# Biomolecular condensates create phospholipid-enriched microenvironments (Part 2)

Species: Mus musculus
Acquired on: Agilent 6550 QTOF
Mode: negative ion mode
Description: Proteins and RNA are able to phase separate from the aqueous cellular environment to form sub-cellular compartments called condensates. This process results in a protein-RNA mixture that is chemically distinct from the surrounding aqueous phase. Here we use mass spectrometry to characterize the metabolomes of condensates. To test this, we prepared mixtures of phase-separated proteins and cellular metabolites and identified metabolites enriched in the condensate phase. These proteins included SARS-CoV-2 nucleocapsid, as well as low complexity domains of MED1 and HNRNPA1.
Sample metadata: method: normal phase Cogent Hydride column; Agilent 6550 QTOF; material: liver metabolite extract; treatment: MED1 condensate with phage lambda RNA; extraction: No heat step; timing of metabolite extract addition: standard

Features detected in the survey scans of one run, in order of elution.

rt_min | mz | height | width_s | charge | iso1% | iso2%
22.96 | 708.835 | 1.8e4 | 87 | - | - | -
22.96 | 410.884 | 1.6e4 | 74 | - | - | -
22.96 | 518.852 | 1.6e4 | 66 | - | - | -
22.96 | 488.876 | 1.6e4 | 79 | - | - | -
22.96 | 771.806 | 1.5e4 | 63 | - | - | -
22.96 | 583.849 | 1.2e4 | 49 | - | - | -
22.96 | 809.818 | 1.2e4 | 71 | - | - | -
22.96 | 441.382 | 1.2e4 | 47 | - | - | -
22.96 | 615.885 | 1.2e4 | 69 | - | - | -
22.96 | 422.951 | 1.2e4 | 76 | - | - | -
22.96 | 917.785 | 1.1e4 | 40 | 1 | 78 | -
22.96 | 513.903 | 1.0e4 | 6 | - | - | -
22.96 | 353.392 | 9.8e3 | 25 | - | - | -
22.96 | 898.780 | 9.4e3 | 33 | - | - | -
22.96 | 551.862 | 9.1e3 | 11 | - | - | -
22.96 | 620.870 | 8.3e3 | 32 | - | - | -
22.96 | 568.855 | 8.1e3 | 19 | - | - | -
22.98 | 427.883 | 2.6e4 | 75 | - | - | -
22.98 | 667.832 | 2.4e4 | 84 | - | - | -
22.98 | 312.904 | 2.4e4 | 124 | - | - | -
22.98 | 501.880 | 2.0e4 | 80 | - | - | -
22.98 | 794.807 | 2.0e4 | 80 | - | - | -
22.98 | 613.853 | 1.8e4 | 85 | - | - | -
22.98 | 304.963 | 1.4e4 | 80 | - | - | -
22.98 | 397.911 | 1.4e4 | 21 | - | - | -
22.98 | 657.335 | 1.4e4 | 56 | - | - | -
22.98 | 480.369 | 1.2e4 | 53 | - | - | -
22.98 | 709.322 | 1.1e4 | 45 | - | - | -
22.98 | 793.809 | 9.3e3 | 40 | - | - | -
22.98 | 554.866 | 9.0e3 | 26 | - | - | -
22.98 | 655.838 | 8.9e3 | 16 | 2 | 102 | -
22.98 | 636.837 | 8.5e3 | 9 | - | - | -
22.98 | 523.890 | 8.4e3 | 15 | - | - | -
22.98 | 617.869 | 8.0e3 | 8 | - | - | -
22.98 | 618.863 | 7.0e3 | 7 | - | - | -
22.99 | 601.872 | 4.0e4 | 129 | - | - | -
22.99 | 690.834 | 3.2e4 | 113 | - | - | -
22.99 | 156.003 | 2.8e4 | 256 | - | - | -
22.99 | 604.862 | 2.6e4 | 99 | - | - | -
22.99 | 397.867 | 1.7e4 | 66 | - | - | -
22.99 | 492.868 | 1.6e4 | 64 | - | - | -
22.99 | 768.811 | 1.4e4 | 68 | - | - | -
22.99 | 155.948 | 1.2e4 | 63 | - | - | -
22.99 | 404.907 | 1.2e4 | 77 | - | - | -
22.99 | 524.891 | 1.0e4 | 66 | - | - | -
22.99 | 901.776 | 9.9e3 | 33 | - | - | -
22.99 | 815.809 | 8.9e3 | 21 | - | - | -
22.99 | 634.842 | 7.9e3 | 20 | - | - | -
22.99 | 670.834 | 7.1e3 | 10 | - | - | -
22.99 | 633.855 | 6.6e3 | 10 | - | - | -
23.01 | 383.904 | 2.8e4 | 97 | - | - | -
23.01 | 709.835 | 2.3e4 | 83 | - | - | -
23.01 | 770.806 | 2.2e4 | 77 | - | - | -
23.01 | 285.988 | 2.1e4 | 66 | - | - | -
23.01 | 293.946 | 1.8e4 | 85 | - | - | -
23.01 | 707.840 | 1.7e4 | 87 | - | - | -
23.01 | 559.865 | 1.7e4 | 81 | - | - | -
23.01 | 531.860 | 1.5e4 | 60 | - | - | -
23.01 | 612.855 | 1.3e4 | 68 | - | - | -
23.01 | 530.874 | 1.2e4 | 70 | - | - | -
23.01 | 674.822 | 1.1e4 | 48 | - | - | -
23.01 | 565.858 | 1.1e4 | 32 | - | - | -
23.01 | 480.877 | 1.1e4 | 34 | - | - | -
23.01 | 511.876 | 1.0e4 | 68 | - | - | -
23.01 | 799.800 | 1.0e4 | 30 | - | - | -
23.01 | 360.902 | 9.9e3 | 27 | - | - | -
23.01 | 450.386 | 8.9e3 | 32 | - | - | -
23.01 | 716.827 | 8.8e3 | 19 | - | - | -
23.01 | 419.378 | 8.5e3 | 17 | - | - | -
23.01 | 562.364 | 8.0e3 | 8 | - | - | -
23.01 | 436.887 | 7.7e3 | 15 | - | - | -
23.01 | 464.876 | 7.0e3 | 9 | - | - | -
23.01 | 686.824 | 6.8e3 | 6 | - | - | -
23.03 | 306.909 | 1.7e4 | 86 | - | - | -
23.03 | 605.348 | 1.6e4 | 64 | - | - | -
23.03 | 813.811 | 1.5e4 | 74 | - | - | -
23.03 | 695.827 | 1.5e4 | 76 | - | - | -
23.03 | 679.848 | 1.4e4 | 72 | - | - | -
23.03 | 341.003 | 1.4e4 | 86 | - | - | -
23.03 | 899.779 | 1.3e4 | 70 | - | - | -
23.03 | 531.358 | 1.3e4 | 45 | - | - | -
23.03 | 405.381 | 1.1e4 | 40 | - | - | -
23.03 | 784.818 | 9.7e3 | 41 | - | - | -
23.03 | 377.911 | 9.7e3 | 25 | - | - | -
23.03 | 486.377 | 9.6e3 | 9 | - | - | -
23.03 | 715.828 | 7.6e3 | 11 | - | - | -
23.03 | 274.972 | 7.2e3 | 5 | - | - | -
23.04 | 406.903 | 4.3e4 | 154 | - | - | -
23.04 | 648.823 | 3.9e4 | 130 | - | - | -
23.04 | 187.974 | 3.0e4 | 146 | - | - | -
23.04 | 378.943 | 2.6e4 | 119 | - | - | -
23.04 | 278.929 | 2.4e4 | 109 | - | - | -
23.04 | 553.361 | 1.9e4 | 68 | - | - | -
23.04 | 614.853 | 1.7e4 | 88 | - | - | -
23.04 | 468.904 | 1.4e4 | 79 | - | - | -
23.04 | 443.872 | 1.4e4 | 69 | - | - | -
23.04 | 384.901 | 1.3e4 | 67 | - | - | -
23.04 | 696.825 | 1.2e4 | 35 | - | - | -
23.04 | 644.836 | 9.6e3 | 26 | - | - | -
23.04 | 156.946 | 8.3e3 | 11 | - | - | -
23.04 | 507.882 | 8.2e3 | 7 | - | - | -
23.04 | 406.378 | 8.0e3 | 9 | - | - | -
23.04 | 710.322 | 7.6e3 | 11 | - | - | -
23.04 | 645.878 | 7.5e3 | 11 | - | - | -
23.04 | 724.843 | 7.4e3 | 8 | - | - | -
23.04 | 556.867 | 6.8e3 | 5 | - | - | -
23.06 | 510.878 | 2.1e4 | 101 | - | - | -
23.06 | 277.932 | 2.1e4 | 100 | - | - | -
23.06 | 544.356 | 1.4e4 | 58 | - | - | -
23.06 | 478.872 | 1.4e4 | 70 | - | - | -
23.06 | 566.861 | 8.3e3 | 18 | - | - | -
23.06 | 488.375 | 8.2e3 | 13 | - | - | -
23.06 | 95.980 | 7.8e3 | 18 | - | - | -
23.06 | 539.862 | 7.6e3 | 12 | - | - | -
23.06 | 436.935 | 7.2e3 | 9 | - | - | -
23.08 | 405.904 | 3.1e4 | 142 | - | - | -
23.08 | 528.887 | 3.0e4 | 127 | - | - | -
23.08 | 311.903 | 2.7e4 | 123 | - | - | -
23.08 | 575.874 | 1.6e4 | 79 | - | - | -
23.08 | 214.968 | 1.1e4 | 71 | - | - | -
23.08 | 470.367 | 8.9e3 | 29 | - | - | -
23.08 | 678.843 | 8.6e3 | 16 | - | - | -
23.08 | 199.954 | 8.4e3 | 21 | - | - | -
23.08 | 469.900 | 7.5e3 | 5 | - | - | -
23.09 | 339.899 | 1.7e4 | 94 | - | - | -
23.09 | 508.881 | 1.3e4 | 75 | - | - | -
23.09 | 810.816 | 1.3e4 | 75 | 1 | 81 | -
23.09 | 294.944 | 1.3e4 | 74 | - | - | -
23.09 | 718.827 | 1.0e4 | 56 | - | - | -
23.09 | 468.015 | 9.4e3 | 32 | - | - | -
23.09 | 783.819 | 8.5e3 | 22 | - | - | -
23.09 | 808.817 | 7.5e3 | 20 | - | - | -
23.11 | 511.913 | 1.7e4 | 91 | - | - | -
23.11 | 541.905 | 1.5e4 | 92 | - | - | -
23.11 | 470.866 | 9.9e3 | 28 | - | - | -
23.11 | 457.371 | 8.3e3 | 7 | - | - | -
23.11 | 547.852 | 8.0e3 | 23 | - | - | -
23.11 | 448.388 | 7.6e3 | 10 | - | - | -
23.13 | 407.940 | 3.2e4 | 143 | - | - | -
23.13 | 304.927 | 2.4e4 | 128 | - | - | -
23.13 | 409.937 | 2.2e4 | 102 | - | - | -
23.13 | 980.016 | 7.8e3 | 24 | - | - | -
23.14 | 303.929 | 3.3e4 | 167 | - | - | -
23.14 | 275.936 | 2.9e4 | 131 | - | - | -
23.14 | 420.918 | 2.3e4 | 116 | 1 | 39 | -
23.14 | 314.055 | 1.4e4 | 76 | - | - | -
23.14 | 607.862 | 1.1e4 | 64 | - | - | -
23.14 | 261.956 | 1.0e4 | 30 | - | - | -
23.14 | 339.924 | 8.3e3 | 9 | - | - | -
23.16 | 439.926 | 1.3e4 | 63 | - | - | -
23.16 | 317.046 | 8.0e3 | 23 | - | - | -
23.18 | 479.370 | 1.8e4 | 69 | - | - | -
23.18 | 287.954 | 1.8e4 | 97 | - | - | -
23.18 | 631.862 | 1.0e4 | 75 | - | - | -
23.19 | 689.835 | 1.2e4 | 57 | - | - | -
23.21 | 600.874 | 1.7e4 | 86 | - | - | -
23.21 | 426.903 | 1.4e4 | 61 | - | - | -
23.21 | 513.903 | 9.8e3 | 12 | - | - | -
23.23 | 529.886 | 1.4e4 | 86 | - | - | -
23.23 | 156.021 | 1.3e4 | 55 | - | - | -
23.23 | 390.935 | 8.9e3 | 25 | - | - | -
23.26 | 584.853 | 8.8e3 | 25 | - | - | -
23.27 | 616.880 | 1.3e4 | 79 | - | - | -
23.27 | 464.924 | 8.4e3 | 26 | - | - | -
23.29 | 397.916 | 1.3e4 | 56 | - | - | -
23.29 | 242.963 | 1.1e4 | 28 | - | - | -
23.32 | 716.828 | 7.6e3 | 14 | - | - | -
23.34 | 330.920 | 4.2e4 | 170 | - | - | -
23.36 | 543.898 | 1.0e4 | 46 | - | - | -
23.36 | 635.836 | 8.4e3 | 8 | - | - | -
23.37 | 437.932 | 2.1e4 | 109 | - | - | -
23.37 | 448.887 | 1.1e4 | 10 | - | - | -
23.37 | 526.892 | 1.1e4 | 74 | - | - | -
23.39 | 513.909 | 1.0e4 | 37 | - | - | -
23.39 | 123.043 | 8.6e3 | 26 | - | - | -
23.39 | 199.954 | 7.9e3 | 8 | - | - | -
23.42 | 395.870 | 1.4e4 | 18 | - | - | -
23.42 | 317.047 | 7.8e3 | 5 | - | - | -
23.44 | 134.993 | 7.9e3 | 7 | - | - | -
23.47 | 523.892 | 7.8e3 | 22 | - | - | -
23.52 | 288.951 | 1.9e4 | 116 | - | - | -
23.52 | 419.920 | 1.5e4 | 94 | - | - | -
23.56 | 448.897 | 8.6e3 | 17 | - | - | -
23.57 | 317.945 | 2.4e4 | 122 | - | - | -
23.57 | 344.939 | 2.3e4 | 56 | - | - | -
23.57 | 261.956 | 9.0e3 | 13 | - | - | -
23.57 | 681.844 | 7.8e3 | 13 | - | - | -
23.59 | 331.919 | 1.3e4 | 87 | - | - | -
23.59 | 468.014 | 9.2e3 | 20 | - | - | -
23.61 | 542.902 | 1.9e4 | 96 | - | - | -
23.61 | 242.962 | 1.2e4 | 21 | - | - | -
23.62 | 213.970 | 9.0e3 | 57 | - | - | -
23.62 | 398.866 | 8.3e3 | 13 | - | - | -
23.66 | 632.860 | 1.1e4 | 73 | - | - | -
23.69 | 90.985 | 8.5e3 | 18 | - | - | -
23.69 | 201.990 | 8.1e3 | 10 | - | - | -
23.72 | 407.903 | 1.6e4 | 96 | - | - | -
23.72 | 339.925 | 9.0e3 | 42 | - | - | -
23.74 | 438.929 | 3.0e4 | 143 | - | - | -
23.74 | 422.919 | 1.4e4 | 89 | - | - | -
23.75 | 527.890 | 2.5e4 | 113 | - | - | -
23.75 | 285.988 | 2.1e4 | 8 | - | - | -
23.77 | 285.978 | 2.1e4 | 13 | - | - | -
23.77 | 134.993 | 1.0e4 | 26 | - | - | -
23.77 | 421.919 | 9.1e3 | 14 | - | - | -
23.80 | 272.089 | 8.4e3 | 16 | - | - | -
23.84 | 332.914 | 2.2e4 | 109 | - | - | -
23.84 | 347.935 | 9.4e3 | 72 | - | - | -
23.87 | 329.964 | 1.5e4 | 94 | - | - | -
23.89 | 343.005 | 1.6e4 | 92 | - | - | -
23.89 | 61.017 | 1.5e4 | 99 | - | - | -
23.90 | 505.061 | 9.4e3 | 39 | - | - | -
23.94 | 345.999 | 3.9e4 | 197 | - | - | -
23.94 | 463.926 | 8.9e3 | 4 | - | - | -
23.94 | 449.387 | 8.5e3 | 5 | - | - | -
23.95 | 346.935 | 3.9e4 | 173 | - | - | -
23.95 | 215.068 | 3.9e4 | 111 | - | - | -
23.95 | 330.960 | 3.1e4 | 154 | - | - | -
23.95 | 233.078 | 2.8e4 | 96 | - | - | -
23.95 | 318.942 | 1.7e4 | 105 | - | - | -
23.95 | 487.050 | 1.5e4 | 83 | - | - | -
23.95 | 270.993 | 1.4e4 | 87 | - | - | -
23.95 | 42.002 | 1.0e4 | 70 | - | - | -
23.97 | 423.917 | 3.4e4 | 160 | - | - | -
23.97 | 226.987 | 2.4e4 | 144 | - | - | -
23.97 | 329.923 | 1.1e4 | 79 | - | - | -
23.97 | 397.867 | 9.1e3 | 5 | - | - | -
23.99 | 450.908 | 1.6e4 | 95 | - | - | -
24.00 | 980.016 | 1.0e4 | 27 | - | - | -
24.00 | 452.944 | 1.0e4 | 76 | - | - | -
24.04 | 211.974 | 1.5e4 | 85 | - | - | -
24.07 | 345.939 | 2.9e4 | 167 | - | - | -
24.10 | 285.979 | 2.3e4 | 47 | - | - | -
24.12 | 162.983 | 1.2e4 | 44 | - | - | -
24.14 | 137.992 | 2.3e4 | 205 | - | - | -
24.15 | 344.939 | 2.8e4 | 79 | - | - | -
24.17 | 256.978 | 1.9e4 | 109 | - | - | -
24.18 | 197.958 | 1.3e4 | 86 | - | - | -
24.18 | 283.265 | 1.1e4 | 80 | - | - | -
24.20 | 335.047 | 1.3e4 | 77 | - | - | -
24.22 | 191.020 | 1.3e4 | 83 | - | - | -
24.25 | 168.989 | 1.3e4 | 44 | - | - | -
24.27 | 360.951 | 2.4e4 | 135 | - | - | -
24.27 | 1034.991 | 2.2e4 | 95 | - | - | -
24.27 | 359.954 | 1.8e4 | 97 | - | - | -
24.27 | 255.233 | 1.5e4 | 91 | - | - | -
24.35 | 289.271 | 1.9e4 | 8 | - | - | -
24.47 | 300.977 | 1.6e4 | 105 | - | - | -
24.61 | 244.983 | 1.7e4 | 113 | - | - | -
24.76 | 244.983 | 2.0e4 | 9 | - | - | -
24.78 | 294.091 | 3.5e4 | 102 | - | - | -
24.85 | 262.068 | 3.3e4 | 123 | - | - | -
25.06 | 256.978 | 1.8e4 | 10 | - | - | -
25.16 | 226.988 | 1.8e4 | 6 | - | - | -
25.31 | 226.988 | 1.8e4 | 6 | - | - | -
25.33 | 200.990 | 1.7e4 | 9 | - | - | -
25.39 | 289.276 | 2.3e4 | 5 | - | - | -
25.49 | 256.979 | 1.6e4 | 38 | - | - | -
25.62 | 270.994 | 1.6e4 | 32 | - | - | -
25.64 | 167.019 | 2.0e4 | 61 | - | - | -
25.77 | 152.007 | 2.3e4 | 199 | - | - | -
25.82 | 134.993 | 1.3e4 | 21 | - | - | -
25.87 | 285.978 | 1.1e4 | 13 | - | - | -
25.89 | 178.004 | 2.2e4 | 44 | - | - | -
25.95 | 209.991 | 1.3e4 | 16 | - | - | -
26.00 | 311.969 | 9.8e3 | 15 | - | - | -
26.02 | 163.988 | 2.5e4 | 50 | - | - | -
26.02 | 253.999 | 1.1e4 | 13 | - | - | -
26.02 | 145.038 | 1.1e4 | 14 | - | - | -
26.02 | 166.982 | 1.0e4 | 17 | - | - | -
26.04 | 335.047 | 3.4e4 | 52 | - | - | -
26.04 | 191.019 | 1.0e4 | 7 | - | - | -
26.04 | 180.994 | 1.0e4 | 15 | - | - | -
26.04 | 225.004 | 9.9e3 | 17 | - | - | -
26.04 | 161.020 | 7.8e3 | 11 | - | - | -
26.04 | 269.009 | 7.7e3 | 6 | - | - | -
26.05 | 299.003 | 6.5e3 | 9 | - | - | -
26.07 | 208.992 | 3.4e4 | 34 | - | - | -
26.07 | 649.119 | 9.0e3 | 7 | - | - | -
26.09 | 252.999 | 3.2e4 | 31 | - | - | -
26.09 | 605.156 | 3.0e4 | 13 | 1 | 26 | -
26.09 | 207.995 | 2.3e4 | 31 | - | - | -
26.09 | 627.138 | 2.0e4 | 12 | - | - | -
26.09 | 254.994 | 1.3e4 | 15 | - | - | -
26.09 | 251.006 | 1.2e4 | 16 | - | - | -
26.09 | 239.031 | 1.1e4 | 7 | - | - | -
26.09 | 366.013 | 7.2e3 | 7 | - | - | -
26.09 | 405.095 | 6.3e3 | 4 | - | - | -
26.10 | 341.010 | 2.0e4 | 19 | - | - | -
26.10 | 295.012 | 1.9e4 | 19 | - | - | -
26.10 | 355.028 | 1.9e4 | 15 | - | - | -
26.10 | 339.019 | 1.7e4 | 13 | - | - | -
26.10 | 210.988 | 1.4e4 | 22 | - | - | -
26.10 | 182.965 | 9.6e3 | 18 | - | - | -
26.10 | 206.999 | 8.9e3 | 13 | - | - | -
26.10 | 322.005 | 8.3e3 | 8 | - | - | -
26.10 | 338.022 | 7.3e3 | 7 | - | - | -
26.10 | 336.022 | 5.6e3 | 6 | - | - | -
26.10 | 160.936 | 4.3e3 | 5 | - | - | -
26.12 | 297.006 | 3.4e4 | 20 | 1 | 21 | -
26.12 | 252.003 | 2.9e4 | 24 | - | - | -
26.12 | 354.032 | 2.5e4 | 14 | - | - | -
26.12 | 353.034 | 1.9e4 | 11 | - | - | -
26.12 | 268.015 | 9.7e3 | 13 | - | - | -
26.12 | 133.010 | 8.7e3 | 11 | - | - | -
26.12 | 323.003 | 8.3e3 | 9 | - | - | -
26.12 | 269.012 | 7.9e3 | 8 | - | - | -
26.12 | 118.037 | 7.4e3 | 11 | - | - | -
26.12 | 92.996 | 4.5e3 | 5 | - | - | -
26.14 | 311.021 | 3.6e4 | 19 | 1 | 23 | -
26.14 | 296.009 | 3.3e4 | 24 | - | - | -
26.14 | 304.052 | 2.9e4 | 8 | - | - | -
26.14 | 151.021 | 1.9e4 | 12 | - | - | -
26.14 | 643.111 | 1.4e4 | 5 | - | - | -
26.14 | 665.093 | 8.8e3 | 4 | - | - | -
26.14 | 277.998 | 8.0e3 | 8 | - | - | -
26.14 | 278.995 | 7.7e3 | 11 | - | - | -
26.14 | 373.004 | 7.6e3 | 6 | - | - | -
26.14 | 350.052 | 6.3e3 | 4 | - | - | -
26.14 | 352.036 | 6.1e3 | 6 | - | - | -
26.14 | 230.989 | 5.5e3 | 8 | - | - | -
26.15 | 131.014 | 4.3e4 | 12 | - | - | -
26.15 | 309.028 | 2.5e4 | 15 | - | - | -
26.15 | 351.022 | 2.0e4 | 6 | - | - | -
26.15 | 265.028 | 1.7e4 | 8 | - | - | -
26.15 | 621.129 | 1.6e4 | 6 | - | - | -
26.15 | 238.037 | 1.5e4 | 10 | - | - | -
26.15 | 177.014 | 1.5e4 | 9 | - | - | -
26.15 | 259.049 | 1.3e4 | 8 | - | - | -
26.15 | 129.021 | 1.3e4 | 8 | - | - | -
26.15 | 191.035 | 1.3e4 | 12 | - | - | -
26.15 | 239.033 | 1.3e4 | 5 | - | - | -
26.15 | 147.031 | 1.2e4 | 9 | - | - | -
26.15 | 150.024 | 1.1e4 | 10 | - | - | -
26.15 | 231.051 | 1.0e4 | 9 | - | - | -
26.15 | 276.054 | 9.9e3 | 8 | - | - | -
26.15 | 145.036 | 9.0e3 | 11 | - | - | -
26.15 | 117.020 | 8.3e3 | 6 | - | - | -
26.15 | 277.051 | 7.7e3 | 7 | - | - | -
26.15 | 308.037 | 7.7e3 | 9 | - | - | -
26.15 | 288.034 | 6.9e3 | 6 | - | - | -
26.15 | 190.039 | 5.4e3 | 5 | - | - | -
26.15 | 139.997 | 4.9e3 | 5 | - | - | -
26.15 | 177.055 | 4.7e3 | 6 | - | - | -
26.15 | 215.066 | 3.8e3 | 4 | - | - | -
26.17 | 266.018 | 4.3e4 | 12 | - | - | -
26.17 | 267.015 | 4.0e4 | 19 | - | - | -
26.17 | 193.030 | 3.8e4 | 11 | - | - | -
26.17 | 130.017 | 3.7e4 | 11 | - | - | -
26.17 | 194.031 | 3.1e4 | 9 | - | - | -
26.17 | 192.034 | 3.1e4 | 10 | - | - | -
26.17 | 195.027 | 3.0e4 | 9 | - | - | -
26.17 | 232.048 | 2.6e4 | 12 | - | - | -
26.17 | 233.045 | 2.6e4 | 15 | 1 | 27 | 44
26.17 | 223.008 | 2.5e4 | 31 | - | - | -
26.17 | 173.027 | 2.3e4 | 10 | - | - | -
26.17 | 222.011 | 2.0e4 | 25 | - | - | -
26.17 | 237.038 | 1.8e4 | 9 | - | - | -
26.17 | 236.042 | 1.8e4 | 6 | - | - | -
26.17 | 176.021 | 1.3e4 | 8 | - | - | -
26.17 | 388.979 | 1.2e4 | 5 | - | - | -
26.17 | 215.042 | 1.2e4 | 5 | - | - | -
26.17 | 207.045 | 8.7e3 | 6 | - | - | -
26.17 | 172.030 | 7.4e3 | 8 | - | - | -
26.17 | 132.014 | 7.3e3 | 9 | - | - | -
26.17 | 206.049 | 4.9e3 | 5 | - | - | -
26.17 | 256.237 | 4.8e3 | 5 | - | - | -
26.19 | 659.085 | 9.0e3 | 5 | - | - | -
26.24 | 438.980 | 1.0e4 | 7 | - | - | -
26.24 | 336.973 | 9.7e3 | 9 | - | - | -
26.24 | 434.948 | 7.1e3 | 7 | - | - | -
26.24 | 630.902 | 6.4e3 | 4 | - | - | -
26.25 | 228.136 | 4.1e4 | 4 | - | - | -
26.25 | 744.852 | 3.4e4 | 4 | - | - | -
26.25 | 354.944 | 3.0e4 | 4 | - | - | -
26.25 | 452.921 | 2.9e4 | 4 | - | - | -
26.25 | 436.978 | 2.4e4 | 6 | - | - | -
26.25 | 648.875 | 2.3e4 | 4 | - | - | -
26.25 | 61.017 | 2.1e4 | 61 | - | - | -
26.25 | 418.032 | 2.1e4 | 5 | - | - | -
26.25 | 550.897 | 2.0e4 | 4 | - | - | -
26.25 | 698.882 | 1.3e4 | 7 | - | - | -
26.25 | 142.976 | 1.2e4 | 6 | - | - | -
26.25 | 796.859 | 1.1e4 | 5 | - | - | -
26.25 | 238.995 | 9.8e3 | 16 | - | - | -
26.25 | 894.836 | 9.6e3 | 4 | - | - | -
26.25 | 159.966 | 8.0e3 | 4 | - | - | -
26.25 | 440.986 | 8.0e3 | 5 | - | - | -
26.25 | 128.998 | 5.8e3 | 12 | - | - | -
26.25 | 532.924 | 5.7e3 | 6 | - | - | -
26.27 | 404.951 | 3.4e4 | 15 | - | - | -
26.27 | 502.928 | 1.8e4 | 13 | - | - | -
26.27 | 600.905 | 1.4e4 | 12 | - | - | -
26.27 | 406.950 | 8.0e3 | 13 | - | - | -
26.27 | 700.880 | 6.2e3 | 4 | - | - | -
26.27 | 602.903 | 6.0e3 | 8 | - | - | -
26.27 | 73.029 | 5.2e3 | 18 | - | - | -
26.29 | 504.928 | 6.2e3 | 10 | - | - | -
26.30 | 42.002 | 2.5e4 | 155 | - | - | -
26.30 | 164.042 | 2.1e4 | 105 | - | - | -
